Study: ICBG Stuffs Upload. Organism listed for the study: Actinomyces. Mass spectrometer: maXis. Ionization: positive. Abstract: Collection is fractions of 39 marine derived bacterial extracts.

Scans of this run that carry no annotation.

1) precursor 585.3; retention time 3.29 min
dominant, above 25% of base peak | 585.3, 368.2, 385.2
intermediate, 5-25% | 407.2, 439.2, 241.1, 532.3, 451.3, 467.2, 425.2, 568.3, 440.2, 362.2, 285.1, 343.2, 585.4, 386.2, 173.1, 366.1, 198.1, 399.3, 127.2, 284.1, 273.1, 92.1, 468.3, 300.1, 412.8

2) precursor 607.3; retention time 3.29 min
dominant, above 25% of base peak | 607.3, 605.3
intermediate, 5-25% | 508.3, 520.2, 507.2, 293.1, 508.2, 333.9, 346.2, 363.1, 211.6, 516.8, 386.1, 340.1, 487.2, 209.0, 451.2, 506.2, 250.7, 340.1, 406.2, 322.5, 325.1, 527.1, 590.3, 119.1, 371.2, 408.9

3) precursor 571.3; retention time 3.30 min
dominant, above 25% of base peak | 571.3, 385.2, 469.1, 213.1, 87.0, 390.4, 439.2, 382.2, 436.8, 411.8, 157.7, 430.8, 310.2, 389.8, 241.1, 338.3, 375.8, 426.9, 462.2, 211.1, 359.8, 359.1, 368.2
intermediate, 5-25% | 332.9, 420.2, 482.2, 175.4, 299.8

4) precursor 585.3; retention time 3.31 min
dominant, above 25% of base peak | 585.3, 385.2, 368.2, 467.2, 425.2, 439.2
intermediate, 5-25% | 285.1, 303.1, 567.3, 386.2, 367.2, 369.2, 449.2, 241.1, 257.1, 282.1, 568.3, 426.2, 407.2, 350.2, 466.2, 300.1, 482.2, 203.1, 239.1, 539.3, 469.3, 440.2

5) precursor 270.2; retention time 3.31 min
dominant, above 25% of base peak | 183.1, 211.1, 141.1, 222.9, 166.1, 141.1, 184.2, 98.1, 116.7, 138.1, 59.5, 183.1, 188.1, 194.9, 232.9
intermediate, 5-25% | 196.1, 50.9, 133.5, 210.2, 166.9, 49.5, 57.2, 140.1, 167.1, 78.7, 153.5, 167.4, 96.7

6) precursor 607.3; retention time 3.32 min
dominant, above 25% of base peak | 607.3
intermediate, 5-25% | 340.5, 271.9, 507.2, 263.1, 264.0, 286.1, 291.1, 322.1, 279.1, 409.1, 490.3, 561.3, 226.1, 210.0, 387.8, 396.1, 295.1, 386.2, 420.3, 304.1, 411.2, 566.8, 574.8, 304.1, 341.1, 407.2, 451.2

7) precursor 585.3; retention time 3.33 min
dominant, above 25% of base peak | 368.2, 585.3, 439.2, 385.2, 425.2, 369.2, 467.2
intermediate, 5-25% | 285.1, 367.2, 386.2, 241.1, 300.1, 407.2, 366.1, 567.3, 203.1, 468.2, 550.3, 257.1, 326.2, 303.1, 350.2, 468.3, 284.1, 424.2, 466.2, 568.3, 449.2

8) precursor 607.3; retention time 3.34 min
dominant, above 25% of base peak | 607.3
intermediate, 5-25% | 263.2, 450.3, 325.1, 191.0, 480.3, 512.1, 456.9, 477.2, 251.1, 347.1, 323.1, 521.3, 380.5, 164.1, 331.2, 406.1, 473.6, 477.2, 513.8, 563.3, 507.2, 371.2, 419.7, 431.2, 507.2, 306.7, 365.2

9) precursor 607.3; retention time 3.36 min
dominant, above 25% of base peak | 607.3, 213.1, 394.3, 395.2
intermediate, 5-25% | 197.1, 463.2, 550.3, 322.1, 204.0, 176.1, 267.1, 488.8, 527.3, 509.3, 181.2, 388.1, 424.4, 500.5, 547.3, 201.6, 325.1, 341.1, 234.1, 242.2, 332.9, 409.9, 295.1, 309.1

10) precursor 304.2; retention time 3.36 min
dominant, above 25% of base peak | 217.1, 175.1, 245.1, 120.1, 144.9, 233.3, 245.9, 145.0, 282.0, 103.0, 162.1, 216.2, 199.0, 144.1, 136.0, 219.6, 254.1, 116.9, 154.1, 247.0, 119.1, 152.9, 245.1, 121.1, 206.0, 172.1, 203.1, 253.1

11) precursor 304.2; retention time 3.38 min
dominant, above 25% of base peak | 120.1, 200.1, 91.1, 98.1, 217.1, 263.9, 172.1, 144.1, 201.1, 154.1, 245.1, 225.4
intermediate, 5-25% | 91.1, 269.9, 234.9, 246.4, 145.1, 222.9, 220.0, 279.9, 47.8, 99.1, 245.9, 194.9, 100.1, 190.9, 99.0, 117.7

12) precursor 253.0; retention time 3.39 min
dominant, above 25% of base peak | 234.9, 216.9, 198.9, 235.0, 118.1, 194.9, 247.4, 141.9, 183.9, 63.7, 176.9, 156.1
intermediate, 5-25% | 120.1, 194.9, 185.9, 230.9, 132.9, 140.9, 199.0, 199.9, 167.9, 180.9, 199.9, 208.9, 157.1, 191.9, 181.9, 204.9

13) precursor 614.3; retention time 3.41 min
dominant, above 25% of base peak | 614.3, 414.2, 297.0, 281.1, 298.1, 496.2, 209.0, 397.1
intermediate, 5-25% | 227.0, 322.1, 299.1, 315.1, 171.0, 514.2, 271.1, 253.1, 282.1, 285.0, 213.0, 139.0, 211.1, 231.0, 155.0, 252.0, 186.0, 243.0, 213.1, 215.0

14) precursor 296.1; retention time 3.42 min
dominant, above 25% of base peak | 164.1
intermediate, 5-25% | 286.4, 110.8, 166.1, 230.9, 233.9, 176.9, 121.0, 142.1, 187.0, 113.1, 165.1, 120.0, 144.0, 168.9, 261.9, 105.7, 137.1, 65.3, 82.0, 258.9, 259.0, 64.7, 162.9, 258.0, 276.0, 112.6, 279.8

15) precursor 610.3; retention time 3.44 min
dominant, above 25% of base peak | 495.2, 414.2, 468.2, 295.1, 198.0, 270.1, 547.2, 201.2, 211.1, 237.0, 286.1, 312.1, 298.1, 197.0, 280.1, 326.1, 397.1, 216.0, 271.1, 183.1, 284.1, 364.1, 454.3, 183.0, 474.8, 237.0, 255.0, 360.9

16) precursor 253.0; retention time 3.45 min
dominant, above 25% of base peak | 234.9, 252.9, 216.9, 198.9
intermediate, 5-25% | 236.0, 160.9, 216.6, 155.7, 208.9, 139.0, 165.4, 165.9, 162.0, 236.9, 195.4, 164.9, 175.6, 69.6, 120.9, 198.8, 209.9, 241.5, 97.7, 221.9, 222.4, 176.9, 158.9, 248.8

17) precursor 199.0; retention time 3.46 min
dominant, above 25% of base peak | 157.0, 175.0, 122.9, 139.0, 121.0, 141.0, 78.0, 151.0, 155.0
intermediate, 5-25% | 134.9, 169.0, 158.0, 51.1, 71.1, 150.0, 148.1, 116.9, 142.0, 195.0, 131.0, 121.9, 131.4, 159.0, 105.1, 141.0, 135.9, 153.0, 194.9

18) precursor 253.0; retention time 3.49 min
dominant, above 25% of base peak | 198.9, 234.9, 253.0, 216.9, 235.9, 218.9, 104.8, 199.9
intermediate, 5-25% | 116.9, 210.9, 212.9, 183.9, 182.9, 73.4, 132.8, 159.4, 201.9, 233.9, 168.9, 208.9, 61.7, 125.0, 175.0, 172.1, 177.9, 195.9, 217.9, 236.9

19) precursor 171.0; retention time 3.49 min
dominant, above 25% of base peak | 153.0, 116.9, 134.0, 143.0, 116.0, 125.7, 141.0, 125.0, 169.0, 58.9, 130.0, 134.9, 127.9
intermediate, 5-25% | 154.0

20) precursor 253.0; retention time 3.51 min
dominant, above 25% of base peak | 235.0, 198.9, 216.9, 180.9, 212.9, 236.9, 150.9, 208.9, 200.7, 183.9, 165.8, 178.1, 195.9, 200.9, 157.0, 185.9, 230.4, 171.0, 214.9, 218.9, 176.9, 178.9, 235.9, 169.0
intermediate, 5-25% | 46.2, 46.7, 179.4, 152.4

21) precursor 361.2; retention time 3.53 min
dominant, above 25% of base peak | 201.1, 102.1, 144.1, 298.7, 139.1, 358.9, 56.1, 143.1, 294.1, 157.1, 158.1, 300.9, 320.4, 318.9, 79.1, 119.1, 337.2, 261.0, 202.9, 255.1, 120.1, 133.6, 137.1, 292.9, 151.1, 274.9, 254.9, 66.6

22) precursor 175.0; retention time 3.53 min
dominant, above 25% of base peak | 175.0, 157.0, 125.0, 138.9, 136.9, 125.2, 134.9, 164.0, 134.0, 173.0, 127.9, 145.9, 116.9, 134.5, 141.0
intermediate, 5-25% | 82.3, 159.0, 78.6, 153.0, 131.1, 139.9, 98.5, 106.4, 120.9, 158.0, 47.8, 126.0, 124.0

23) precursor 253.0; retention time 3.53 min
dominant, above 25% of base peak | 235.0, 216.9, 198.9, 252.9, 180.9, 217.9, 63.4, 236.9, 174.0, 171.0, 48.8, 224.1, 217.0, 67.0, 200.9, 239.9, 45.3, 139.0, 69.8, 218.9, 230.4, 235.9
intermediate, 5-25% | 132.9, 137.1, 223.0, 138.8, 199.9, 218.0

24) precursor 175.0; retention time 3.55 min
dominant, above 25% of base peak | 157.0, 139.0, 123.0, 175.0, 125.0, 48.5, 116.0, 169.9, 87.5, 173.0
intermediate, 5-25% | 159.0, 112.9, 135.0, 137.4, 121.0, 114.1, 134.5, 75.9, 143.0, 104.4, 107.0, 71.8, 98.5, 57.6, 118.9, 139.2, 141.0, 144.7

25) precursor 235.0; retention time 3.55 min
dominant, above 25% of base peak | 198.9, 234.9, 216.9, 176.0, 113.0, 90.6, 184.9, 192.0, 199.9, 182.9, 125.0, 168.9
intermediate, 5-25% | 132.9, 178.9, 134.9, 180.0, 59.0, 116.9, 197.0, 120.5, 125.5, 180.9, 186.9, 160.9, 208.9, 167.9, 225.0, 194.0

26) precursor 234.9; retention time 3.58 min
dominant, above 25% of base peak | 235.0, 198.9, 168.9, 180.9, 199.0, 173.9, 217.0, 116.9, 139.0, 213.9, 151.0
intermediate, 5-25% | 102.0, 105.0, 210.0, 148.8, 194.7, 140.3, 100.8, 199.9, 136.4, 158.9, 95.2, 143.0, 150.9, 166.9, 182.9, 209.9, 188.9

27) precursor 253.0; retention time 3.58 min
dominant, above 25% of base peak | 234.9, 198.9, 216.9, 236.9, 252.9, 180.9, 199.9, 133.1, 126.3, 120.0, 199.0, 137.1, 143.2, 231.9, 188.0, 201.9, 161.5, 186.9, 230.9, 246.4, 230.4
intermediate, 5-25% | 148.1, 217.9, 191.9, 196.1, 209.9, 155.9, 160.9

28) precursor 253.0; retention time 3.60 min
dominant, above 25% of base peak | 198.9, 234.9, 216.9, 236.9
intermediate, 5-25% | 179.7, 153.0, 192.9, 163.1, 116.0, 217.0, 234.6, 252.9, 160.9, 165.9, 234.1, 225.0, 132.0, 138.0, 217.9, 167.1, 203.9, 199.9, 213.4, 221.3, 93.7, 204.9, 208.9, 230.9

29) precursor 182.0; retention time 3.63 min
dominant, above 25% of base peak | 134.0, 107.0, 134.9, 116.0, 148.9, 125.0, 134.5, 136.0, 158.0, 89.0, 155.0
intermediate, 5-25% | 169.9, 157.0, 173.0, 116.9, 61.0, 98.5, 116.7, 121.0, 133.9, 98.0, 139.0, 155.1, 167.0, 154.7, 175.0, 136.9, 166.9

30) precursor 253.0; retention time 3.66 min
dominant, above 25% of base peak | 198.9, 234.9, 216.9, 252.9, 236.9, 203.9, 69.6, 168.9, 222.9, 150.1
intermediate, 5-25% | 211.9, 139.0, 170.7, 166.1, 194.9, 240.9, 182.7, 187.9, 208.9, 46.9, 209.9, 248.9, 90.0, 199.4, 198.9, 164.0, 198.8, 198.3
